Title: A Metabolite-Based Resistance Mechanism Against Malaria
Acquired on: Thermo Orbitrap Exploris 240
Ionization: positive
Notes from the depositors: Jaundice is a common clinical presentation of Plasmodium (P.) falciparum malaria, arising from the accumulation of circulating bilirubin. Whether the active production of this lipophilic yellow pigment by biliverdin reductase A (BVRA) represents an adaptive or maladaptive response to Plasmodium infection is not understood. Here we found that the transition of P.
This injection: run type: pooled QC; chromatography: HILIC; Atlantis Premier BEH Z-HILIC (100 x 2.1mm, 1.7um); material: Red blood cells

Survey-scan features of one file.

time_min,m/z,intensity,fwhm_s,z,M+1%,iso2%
0.20,226.012,3.7e4,37,-,-,-
0.29,393.338,1.1e5,41,-,-,-
0.43,259.123,6.7e4,40,-,-,-
0.63,139.050,3.6e4,13,-,-,-
0.72,702.212,2.0e5,5,1,60,41
0.72,721.505,1.5e5,4,1,55,-
0.72,707.490,1.5e5,5,-,-,-
0.72,776.231,9.3e4,4,-,-,-
0.73,663.452,4.4e5,5,1,42,-
0.73,628.194,4.1e5,5,1,47,34
0.73,659.480,3.4e5,5,2,67,-
0.73,425.214,3.1e5,5,-,-,-
0.73,530.347,3.1e5,5,-,-,-
0.73,725.519,2.2e5,5,2,52,-
0.73,601.439,2.0e5,6,2,62,-
0.73,579.426,2.0e5,6,2,43,-
0.73,681.995,1.9e5,6,-,-,-
0.73,549.415,1.9e5,5,2,61,-
0.73,371.101,1.7e5,4,-,-,-
0.73,441.188,1.7e5,4,-,-,-
0.73,463.130,1.5e5,4,-,-,-
0.73,750.405,1.4e5,5,1,52,48
0.73,747.532,1.4e5,6,2,90,-
0.73,406.279,1.2e5,6,-,-,-
0.73,505.389,1.1e5,4,-,-,-
0.73,480.156,1.0e5,5,-,-,-
0.73,711.504,9.6e4,6,-,-,-
0.73,769.545,9.5e4,5,2,84,-
0.73,445.119,7.4e4,5,-,-,-
0.73,329.159,7.3e4,5,-,-,-
0.73,850.249,4.5e4,4,-,-,-
0.75,364.342,4.3e5,5,1,25,-
0.75,502.315,3.4e5,5,-,-,-
0.75,637.467,3.0e5,5,2,75,-
0.75,615.454,3.0e5,6,2,61,-
0.75,593.441,2.8e5,6,2,79,-
0.75,422.383,2.4e5,6,-,-,-
0.75,502.347,2.1e5,5,2,52,-
0.75,703.506,2.1e5,6,2,74,-
0.75,571.428,2.1e5,6,2,64,-
0.75,623.451,1.9e5,6,2,70,-
0.75,535.399,1.7e5,6,2,47,-
0.75,557.412,1.7e5,6,-,-,-
0.75,406.243,1.6e5,6,-,-,-
0.75,645.464,1.6e5,6,2,80,-
0.75,524.360,1.5e5,5,2,71,-
0.75,527.402,1.4e5,5,2,75,-
0.75,667.478,1.4e5,6,-,-,-
0.75,513.386,1.4e5,5,2,61,-
0.75,681.495,1.4e5,5,-,-,-
0.75,546.373,1.4e5,6,2,52,-
0.75,689.490,1.3e5,6,-,-,-
0.75,354.336,1.3e5,4,-,-,-
0.75,289.273,1.2e5,5,-,-,-
0.75,688.519,1.1e5,5,-,-,-
0.75,491.373,1.1e5,4,-,-,-
0.75,422.364,9.6e4,6,-,-,-
0.75,392.336,8.7e4,4,-,-,-
0.75,568.386,7.9e4,5,2,81,-
0.75,338.341,7.8e4,6,-,-,-
0.75,733.517,7.7e4,4,-,-,-
0.75,452.321,6.1e4,49,-,-,-
0.75,672.524,5.7e4,3,-,-,-
0.76,438.378,5.0e5,6,1,22,-
0.76,424.363,4.9e5,6,1,25,-
0.76,378.212,4.6e5,4,-,-,-
0.76,355.281,4.1e5,5,-,-,-
0.76,371.255,3.9e5,4,-,-,-
0.76,485.269,3.7e5,6,-,-,-
0.76,308.279,3.6e5,5,-,-,-
0.76,377.326,3.6e5,5,1,26,-
0.76,468.389,3.2e5,6,1,31,-
0.76,408.368,3.2e5,6,-,-,-
0.76,512.415,3.2e5,6,1,40,-
0.76,600.467,2.6e5,6,1,34,-
0.76,556.441,2.4e5,6,1,30,-
0.76,291.253,2.3e5,6,-,-,-
0.76,400.305,2.2e5,4,-,-,-
0.76,488.357,2.1e5,6,-,-,-
0.76,322.295,2.0e5,5,-,-,-
0.76,337.234,2.0e5,6,-,-,-
0.76,366.321,2.0e5,5,-,-,-
0.76,482.404,2.0e5,9,-,-,-
0.76,532.383,1.9e5,5,-,-,-
0.76,480.334,1.9e5,6,2,62,-
0.76,526.430,1.9e5,7,-,-,-
0.76,426.305,1.8e5,9,-,-,-
0.76,644.493,1.8e5,6,-,-,-
0.76,452.394,1.7e5,6,-,-,-
0.76,576.410,1.7e5,5,-,-,-
0.76,325.200,1.7e5,5,-,-,-
0.76,364.196,1.6e5,6,-,-,-
0.76,356.279,1.6e5,7,-,-,-
0.76,484.347,1.6e5,5,-,-,-
0.76,364.305,1.6e5,5,-,-,-
0.76,363.310,1.3e5,5,-,-,-
0.76,504.275,1.2e5,6,-,-,-
0.76,390.212,1.2e5,5,-,-,-
0.76,614.483,1.1e5,6,-,-,-
0.76,485.244,1.1e5,4,-,-,-
0.76,418.243,1.1e5,5,-,-,-
0.76,658.509,1.1e5,5,-,-,-
0.76,327.007,1.1e5,6,-,-,-
0.76,358.295,1.1e5,6,-,-,-
0.76,433.199,1.1e5,6,-,-,-
0.76,296.258,1.1e5,7,-,-,-
0.76,420.331,1.1e5,11,-,-,-
0.76,404.317,9.5e4,5,-,-,-
0.76,540.446,9.1e4,13,-,-,-
0.76,306.300,9.0e4,4,-,-,-
0.76,463.342,8.8e4,3,-,-,-
0.76,295.226,8.7e4,6,-,-,-
0.76,267.172,8.4e4,5,-,-,-
0.76,766.530,8.3e4,4,-,-,-
0.76,298.273,8.0e4,7,-,-,-
0.76,542.389,7.8e4,4,-,-,-
0.76,321.205,7.6e4,6,-,-,-
0.76,396.331,7.6e4,3,-,-,-
0.76,628.498,7.1e4,4,-,-,-
0.76,590.901,6.9e4,4,-,-,-
0.78,209.190,4.4e5,5,-,-,-
0.78,119.083,3.5e5,5,-,-,-
0.78,135.117,3.4e5,5,-,-,-
0.78,292.175,3.3e5,5,-,-,-
0.78,441.207,3.0e5,5,1,28,-
0.78,457.237,2.7e5,5,-,-,-
0.78,397.200,2.4e5,5,-,-,-
0.78,348.310,2.0e5,5,-,-,-
0.78,352.305,1.9e5,5,-,-,-
0.78,499.260,1.8e5,5,-,-,-
0.78,446.253,1.7e5,5,-,-,-
0.78,330.263,1.7e5,6,-,-,-
0.78,295.117,1.7e5,5,-,-,-
0.78,276.144,1.5e5,5,-,-,-
0.78,305.268,1.5e5,6,-,-,-
0.78,376.286,1.4e5,4,-,-,-
0.78,135.078,1.4e5,4,-,-,-
0.78,570.457,1.4e5,6,-,-,-
0.78,479.163,1.4e5,5,-,-,-
0.78,514.315,1.2e5,4,-,-,-
0.78,544.362,1.1e5,4,-,-,-
0.78,404.336,1.1e5,6,-,-,-
0.78,311.221,1.0e5,5,-,-,-
0.78,435.212,1.0e5,5,-,-,-
0.78,558.419,9.8e4,6,-,-,-
0.78,301.154,9.4e4,4,-,-,-
0.78,661.155,8.8e4,5,-,-,-
0.78,584.472,8.6e4,12,-,-,-
0.78,320.279,8.5e4,6,-,-,-
0.78,253.216,7.8e4,4,-,-,-
0.78,678.182,7.7e4,4,-,-,-
0.78,581.404,7.6e4,4,-,-,-
0.78,280.263,7.2e4,7,-,-,-
0.78,279.195,6.8e4,6,-,-,-
0.78,338.217,5.4e4,6,-,-,-
0.79,254.102,5.0e5,6,-,-,-
0.79,294.227,5.0e5,5,-,-,-
0.79,387.180,3.4e5,5,-,-,-
0.79,277.200,3.2e5,4,-,-,-
0.79,500.378,3.1e5,6,-,-,-
0.79,353.208,3.0e5,6,-,-,-
0.79,119.085,2.8e5,5,-,-,-
0.79,625.177,2.6e5,6,1,35,56
0.79,331.128,2.6e5,11,-,-,-
0.79,178.086,2.4e5,5,-,-,-
0.79,171.138,2.3e5,6,-,-,-
0.79,368.264,2.2e5,6,-,-,-
0.79,276.216,2.2e5,4,-,-,-
0.79,547.218,2.1e5,5,-,-,-
0.79,271.107,1.8e5,4,-,-,-
0.79,135.080,1.8e5,4,-,-,-
0.79,195.138,1.7e5,5,-,-,-
0.79,208.096,1.6e5,5,-,-,-
0.79,338.253,1.6e5,6,-,-,-
0.79,267.195,1.6e5,6,-,-,-
0.79,359.159,1.4e5,6,-,-,-
0.79,265.179,1.4e5,5,-,-,-
0.79,253.179,1.4e5,6,-,-,-
0.79,225.148,1.4e5,6,-,-,-
0.79,308.206,1.3e5,4,-,-,-
0.79,313.237,1.3e5,6,-,-,-
0.79,158.154,1.3e5,5,-,-,-
0.79,213.148,1.2e5,4,-,-,-
0.79,283.190,1.2e5,6,-,-,-
0.79,285.206,1.2e5,4,-,-,-
0.79,207.138,1.1e5,5,-,-,-
0.79,279.159,1.1e5,5,-,-,-
0.79,295.190,1.1e5,5,-,-,-
0.79,121.101,1.1e5,6,-,-,-
0.79,629.172,1.1e5,6,-,-,-
0.79,286.201,1.1e5,5,-,-,-
0.79,354.248,1.0e5,6,-,-,-
0.79,223.169,9.9e4,4,-,-,-
0.79,277.179,9.9e4,5,-,-,-
0.79,502.279,9.4e4,4,-,-,-
0.79,309.206,9.1e4,5,-,-,-
0.79,281.174,9.0e4,7,-,-,-
0.79,255.195,8.9e4,5,-,-,-
0.79,328.248,8.5e4,6,-,-,-
0.79,352.247,8.3e4,4,-,-,-
0.79,311.185,8.2e4,5,-,-,-
0.79,237.112,8.2e4,6,-,-,-
0.79,293.174,8.1e4,6,-,-,-
0.79,253.143,7.7e4,6,-,-,-
0.79,653.425,7.6e4,4,-,-,-
0.79,239.127,7.5e4,6,-,-,-
0.79,235.169,7.2e4,4,-,-,-
0.79,300.216,7.0e4,5,-,-,-
0.79,278.159,6.5e4,6,-,-,-
0.79,237.185,6.0e4,5,-,-,-
0.79,324.201,5.8e4,6,-,-,-
0.81,404.206,4.6e5,6,-,-,-
0.81,293.195,3.7e5,4,-,-,-
0.81,392.217,2.6e5,5,-,-,-
0.81,310.222,2.5e5,5,-,-,-
0.81,255.112,2.3e5,6,-,-,-
0.81,256.227,1.7e5,6,-,-,-
0.81,322.258,1.7e5,5,-,-,-
0.81,480.212,1.5e5,6,-,-,-
0.81,251.164,1.4e5,6,-,-,-
0.81,167.154,1.4e5,44,-,-,-
0.81,233.174,1.3e5,5,-,-,-
0.81,382.279,1.2e5,7,-,-,-
0.81,302.232,1.2e5,6,-,-,-
0.81,225.185,1.1e5,5,-,-,-
0.81,193.122,1.1e5,5,-,-,-
0.81,237.148,1.0e5,6,-,-,-
0.81,242.211,9.7e4,5,-,-,-
0.81,269.174,9.6e4,6,-,-,-
0.81,288.253,9.0e4,8,-,-,-
0.81,192.138,8.5e4,4,-,-,-
0.81,328.211,8.5e4,6,-,-,-
0.81,391.186,8.4e4,4,-,-,-
0.81,421.196,8.4e4,5,-,-,-
0.81,272.222,8.2e4,5,-,-,-
0.81,241.179,7.4e4,4,-,-,-
0.81,314.232,7.3e4,5,-,-,-
0.81,255.159,7.1e4,6,-,-,-
0.81,370.258,6.8e4,7,-,-,-
0.81,258.170,6.7e4,4,-,-,-
0.81,312.216,6.2e4,5,-,-,-
0.81,386.253,6.1e4,4,-,-,-
0.81,641.259,5.4e4,5,-,-,-
0.81,385.116,4.8e4,5,-,-,-
0.83,82.065,3.4e5,8,-,-,-
0.83,367.268,2.5e5,6,-,-,-
0.83,235.154,2.3e5,4,-,-,-
0.83,665.244,2.2e5,6,-,-,-
0.83,182.154,2.2e5,4,-,-,-
0.83,479.204,2.0e5,7,-,-,-
0.83,227.127,2.0e5,5,-,-,-
0.83,324.237,1.7e5,6,-,-,-
0.83,211.169,1.7e5,4,-,-,-
0.83,197.153,1.6e5,4,-,-,-
0.83,181.122,1.6e5,6,-,-,-
0.83,101.059,1.5e5,5,-,-,-
0.83,193.158,1.5e5,5,-,-,-
0.83,179.106,1.4e5,4,-,-,-
0.83,223.133,1.2e5,6,-,-,-
0.83,478.196,1.2e5,6,-,-,-
0.83,73.065,1.1e5,5,-,-,-
0.83,239.164,1.1e5,6,-,-,-
0.83,267.159,1.0e5,7,-,-,-
0.83,209.117,9.6e4,6,-,-,-
0.83,344.243,9.1e4,6,-,-,-
0.83,448.186,8.2e4,4,-,-,-
0.83,274.165,7.6e4,4,-,-,-
0.83,389.170,7.4e4,7,-,-,-
0.83,175.148,7.1e4,5,-,-,-
0.83,316.175,6.8e4,6,-,-,-
0.83,241.143,6.2e4,7,-,-,-
0.83,199.132,5.4e4,4,-,-,-
0.84,375.154,4.5e5,8,1,24,-
0.84,207.159,4.0e5,3,-,-,-
0.84,272.112,3.4e5,6,-,-,-
0.84,152.070,3.2e5,4,-,-,-
0.84,184.096,3.1e5,3,-,-,-
0.84,354.284,2.4e5,4,-,-,-
0.84,249.169,1.9e5,4,-,-,-
0.84,284.331,1.7e5,5,-,-,-
0.84,244.154,1.6e5,5,-,-,-
0.84,443.232,1.3e5,6,-,-,-
0.84,167.106,1.3e5,5,-,-,-
0.84,331.209,1.2e5,4,-,-,-
0.84,231.159,1.1e5,5,-,-,-
0.84,370.279,1.1e5,4,-,-,-
0.84,266.196,9.8e4,4,-,-,-
0.84,481.216,9.2e4,5,-,-,-
0.84,205.122,9.0e4,5,-,-,-
0.84,79.041,8.9e4,6,-,-,-
0.84,657.254,8.4e4,4,-,-,-
0.84,542.249,7.9e4,6,-,-,-
0.84,242.175,7.9e4,4,-,-,-
0.84,330.191,6.9e4,5,-,-,-
0.84,346.222,6.8e4,7,-,-,-
0.84,360.237,6.1e4,5,-,-,-
0.84,274.201,5.7e4,4,-,-,-
0.84,498.223,5.5e4,4,-,-,-
0.86,377.170,3.8e5,5,-,-,-
0.86,194.081,3.0e5,6,-,-,-
0.86,191.106,2.6e5,4,-,-,-
0.86,216.195,1.8e5,5,-,-,-
0.86,299.138,1.8e5,8,-,-,-
0.86,256.299,1.7e5,6,-,-,-
0.86,224.185,1.4e5,5,-,-,-
0.86,183.138,1.1e5,5,-,-,-
0.86,211.133,1.0e5,7,-,-,-
0.86,405.165,1.0e5,7,-,-,-
0.86,422.228,9.5e4,4,-,-,-
0.86,288.180,8.1e4,4,-,-,-
0.86,466.196,8.0e4,6,-,-,-
0.86,195.101,7.5e4,5,-,-,-
0.86,508.207,6.7e4,6,-,-,-
0.86,115.075,6.7e4,5,-,-,-
0.86,98.098,6.6e4,5,-,-,-
0.86,294.191,5.6e4,6,-,-,-
0.86,352.232,5.6e4,4,-,-,-
0.87,242.102,3.6e5,6,-,-,-
0.87,209.093,3.6e5,4,-,-,-
0.87,296.243,3.3e5,4,-,-,-
0.87,295.211,3.0e5,3,-,-,-
0.87,316.117,2.7e5,4,-,-,-
0.87,200.164,2.6e5,5,-,-,-
0.87,228.268,2.4e5,8,-,-,-
0.87,177.091,1.9e5,5,-,-,-
0.87,758.568,1.9e5,6,1,39,-
0.87,230.175,1.8e5,4,-,-,-
0.87,760.584,1.7e5,6,1,52,-
0.87,186.149,1.6e5,5,-,-,-
0.87,540.233,1.4e5,6,-,-,-
0.87,285.123,1.4e5,5,-,-,-
0.87,312.238,1.4e5,4,-,-,-
0.87,599.249,1.3e5,5,-,-,-
0.87,395.181,1.1e5,4,-,-,-
0.87,624.169,1.1e5,8,-,-,-
0.87,242.284,1.0e5,5,-,-,-
0.87,496.207,8.8e4,6,-,-,-
0.87,734.568,8.6e4,5,-,-,-
0.87,340.232,7.6e4,7,-,-,-
0.87,626.166,6.4e4,7,-,-,-
0.89,172.133,4.5e5,5,1,11,-
0.89,331.165,2.8e5,6,-,-,-
0.89,378.202,2.6e5,4,-,-,-
0.89,528.232,2.3e5,6,-,-,-
0.89,210.133,2.2e5,5,-,-,-
0.89,355.126,2.0e5,4,-,-,-
0.89,342.212,1.7e5,5,-,-,-
0.89,409.160,1.7e5,6,-,-,-
0.89,240.086,1.6e5,6,-,-,-
0.89,454.388,1.4e5,4,-,-,-
0.89,452.373,1.3e5,4,-,-,-
0.89,647.270,1.2e5,5,-,-,-
0.89,524.202,1.1e5,6,-,-,-
0.89,416.267,1.0e5,6,-,-,-
0.89,228.159,9.9e4,4,-,-,-
0.89,313.118,9.1e4,4,-,-,-
0.89,488.324,8.2e4,4,-,-,-
0.89,181.086,7.4e4,5,-,-,-
0.89,257.222,6.6e4,4,-,-,-
0.89,183.101,5.2e4,6,-,-,-
0.89,532.351,4.6e4,5,-,-,-
0.90,223.154,5.1e5,4,-,-,-
0.90,422.326,4.9e5,4,-,-,-
0.90,412.341,4.6e5,4,-,-,-
0.90,633.254,4.2e5,4,-,-,-
0.90,450.357,4.1e5,4,1,28,-
0.90,300.289,3.1e5,4,-,-,-
0.90,448.341,2.8e5,5,-,-,-
0.90,268.175,2.7e5,3,-,-,-
0.90,210.112,2.6e5,5,-,-,-
0.90,423.274,2.6e5,5,-,-,-
0.90,244.118,2.1e5,5,-,-,-
0.90,198.148,2.0e5,6,-,-,-
0.90,87.044,1.9e5,5,-,-,-
0.90,494.191,1.9e5,4,-,-,-
0.90,116.107,1.8e5,11,-,-,-
0.90,512.202,1.7e5,5,-,-,-
0.90,216.159,1.7e5,5,-,-,-
0.90,467.300,1.6e5,5,-,-,-
0.90,228.123,1.4e5,5,-,-,-
0.90,407.180,1.4e5,6,-,-,-
0.90,342.248,1.3e5,3,-,-,-
0.90,421.160,1.3e5,4,-,-,-
0.90,155.106,7.8e4,11,-,-,-
0.90,318.191,7.4e4,12,-,-,-
0.90,184.133,6.0e4,6,-,-,-
0.92,270.191,5.1e5,3,-,-,-
0.92,193.143,5.0e5,4,-,-,-
0.92,326.217,4.8e5,4,-,-,-
0.92,652.410,4.7e5,4,-,-,-
0.92,450.378,3.0e5,4,-,-,-
0.92,696.436,2.5e5,4,-,-,-
0.92,678.469,2.5e5,5,-,-,-
0.92,214.107,2.4e5,5,-,-,-
0.92,401.261,2.3e5,5,-,-,-
0.92,370.295,2.2e5,4,-,-,-
0.92,349.139,2.0e5,6,-,-,-
0.92,423.176,1.8e5,3,-,-,-
0.92,183.149,1.3e5,7,-,-,-
0.92,232.118,1.2e5,4,-,-,-
